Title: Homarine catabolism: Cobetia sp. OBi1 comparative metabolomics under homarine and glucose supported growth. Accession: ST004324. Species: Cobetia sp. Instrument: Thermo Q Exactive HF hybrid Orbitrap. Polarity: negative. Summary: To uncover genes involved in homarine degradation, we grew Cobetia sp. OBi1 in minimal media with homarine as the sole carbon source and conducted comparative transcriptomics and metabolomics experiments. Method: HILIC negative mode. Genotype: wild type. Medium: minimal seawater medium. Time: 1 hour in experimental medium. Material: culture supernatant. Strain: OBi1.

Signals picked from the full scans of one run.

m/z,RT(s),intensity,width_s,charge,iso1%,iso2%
239.095,303,1.1e5,6,-,-,-
283.630,303,7.6e4,11,-,-,-
265.158,303,7.1e4,15,-,-,-
151.039,303,6.7e4,8,-,-,-
489.035,303,6.5e4,11,-,-,-
61.115,304,2.4e5,6,-,-,-
139.937,304,7.5e4,19,-,-,-
248.582,304,6.8e4,7,-,-,-
124.025,304,6.0e4,10,-,-,-
161.045,305,1.9e5,24,-,-,-
121.029,305,1.5e5,104,-,-,-
475.191,305,1.5e5,38,-,-,-
337.907,305,6.8e4,15,-,-,-
185.154,305,6.2e4,17,-,-,-
188.035,305,2.1e5,46,-,-,-
227.058,305,9.4e4,25,-,-,-
208.028,306,3.4e5,35,-,-,-
101.023,306,1.5e5,58,-,-,-
113.023,306,6.3e4,4,-,-,-
172.991,308,4.4e5,24,-,-,-
187.062,308,8.3e4,8,-,-,-
87.019,308,7.5e4,14,-,-,-
172.007,308,6.5e4,14,-,-,-
411.057,309,2.6e5,28,-,-,-
172.121,309,1.2e5,25,-,-,-
79.956,309,7.7e4,11,-,-,-
61.027,311,1.0e5,26,-,-,-
223.018,314,1.5e5,45,-,-,-
200.997,314,6.3e4,10,-,-,-
312.173,315,1.5e5,82,-,-,-
239.095,315,1.1e5,42,-,-,-
283.630,315,8.3e4,74,-,-,-
281.249,315,8.0e4,14,-,-,-
82.960,315,7.8e4,6,-,-,-
124.027,315,7.7e4,9,-,-,-
258.922,316,6.8e4,23,-,-,-
93.017,316,6.4e4,19,-,-,-
136.051,317,3.4e5,8,-,-,-
68.013,317,3.0e5,6,-,-,-
110.035,317,2.8e5,5,-,-,-
